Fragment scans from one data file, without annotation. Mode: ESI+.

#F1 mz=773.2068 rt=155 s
strong (>30%): 485.1439
medium (5-30%): 773.2068 507.1257 503.1737 502.1703 487.1499 486.1472 340.0629 333.0965 301.0558
weak (<5%): 694.0830 647.1105 617.0754 616.0698 508.1285 484.0949 467.1334 459.2481 457.2332 341.0631 309.1595 229.1201

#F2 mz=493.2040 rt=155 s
strong (>30%): 493.2036
medium (5-30%): 317.0648

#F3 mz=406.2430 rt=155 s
strong (>30%): 209.1537

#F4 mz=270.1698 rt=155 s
strong (>30%): 270.1699 253.0923

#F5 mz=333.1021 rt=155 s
strong (>30%): 333.1021 294.0945 292.0998 270.1699
medium (5-30%): 271.1729

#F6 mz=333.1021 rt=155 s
strong (>30%): 294.0952 255.0888 121.0282 93.0701
medium (5-30%): 92.0265 79.0214

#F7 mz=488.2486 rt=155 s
strong (>30%): 488.2487

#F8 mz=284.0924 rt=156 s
strong (>30%): 284.0925 245.0855
weak (<5%): 251.0775 247.0820 246.0883

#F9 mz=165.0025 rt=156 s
strong (>30%): 165.0026 162.9730
medium (5-30%): 163.0378 161.0263 160.0343

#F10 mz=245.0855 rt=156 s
strong (>30%): 245.0855
medium (5-30%): 235.1327 217.1221
weak (<5%): 236.1361 218.1257

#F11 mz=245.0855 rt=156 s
strong (>30%): 214.0853 185.0054 180.9839 84.9599
medium (5-30%): 245.0852 236.0810 198.9946 189.0548 184.9780 177.0069 166.9951 166.9665 162.9735 158.9963 157.0109 128.0229 116.9862 102.9703 98.9755 95.0856 88.9528

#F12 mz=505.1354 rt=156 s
strong (>30%): 473.1990 468.2436 451.2171 289.1642 284.0925
medium (5-30%): 505.1357 489.1643 474.2025 470.1909 469.2469 452.2203 290.1675 235.1327
weak (<5%): 496.2744 490.1669 475.2059 470.2480 323.0997 291.1701 285.0936 217.1221 195.0874

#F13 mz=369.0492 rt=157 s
strong (>30%): 330.0424 291.0351
medium (5-30%): 369.0492 331.0421 299.0214
weak (<5%): 303.0251 301.0196 300.0224 292.0361

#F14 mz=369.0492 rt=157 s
strong (>30%): 303.0500 291.0336 92.0284 79.0215

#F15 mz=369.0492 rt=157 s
strong (>30%): 303.0498 291.0348 79.0217

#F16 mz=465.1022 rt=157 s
strong (>30%): 465.1020

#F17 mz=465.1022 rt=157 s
strong (>30%): 303.0499
medium (5-30%): 465.1036

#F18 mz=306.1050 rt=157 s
strong (>30%): 306.1050

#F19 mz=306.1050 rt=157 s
strong (>30%): 267.0995 258.0938

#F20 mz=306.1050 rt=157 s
strong (>30%): 267.0992 92.0291

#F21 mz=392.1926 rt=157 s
strong (>30%): 384.2279
medium (5-30%): 392.1926 385.2315

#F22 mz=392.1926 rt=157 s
strong (>30%): 260.1504
medium (5-30%): 392.1918

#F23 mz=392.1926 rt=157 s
strong (>30%): 260.1502
medium (5-30%): 392.1944

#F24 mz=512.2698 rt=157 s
strong (>30%): 512.2701 306.1050

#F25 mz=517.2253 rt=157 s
strong (>30%): 517.2266 92.0256

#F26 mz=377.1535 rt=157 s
strong (>30%): 377.1534

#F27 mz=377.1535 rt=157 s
strong (>30%): 245.0856
medium (5-30%): 236.0809 214.0855 177.0076 158.9967

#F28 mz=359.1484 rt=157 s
strong (>30%): 359.1484

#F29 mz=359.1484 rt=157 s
strong (>30%): 151.0755 92.0255

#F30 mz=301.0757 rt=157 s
strong (>30%): 273.9623 256.9596 240.9873 176.0086
medium (5-30%): 282.0138 275.9580 264.9696 258.9552 255.9626 247.0047 242.9829 241.9905 236.9750 223.9433 221.0055 219.9724 219.0099 204.0000 195.9485 191.9774 177.0062 162.9731
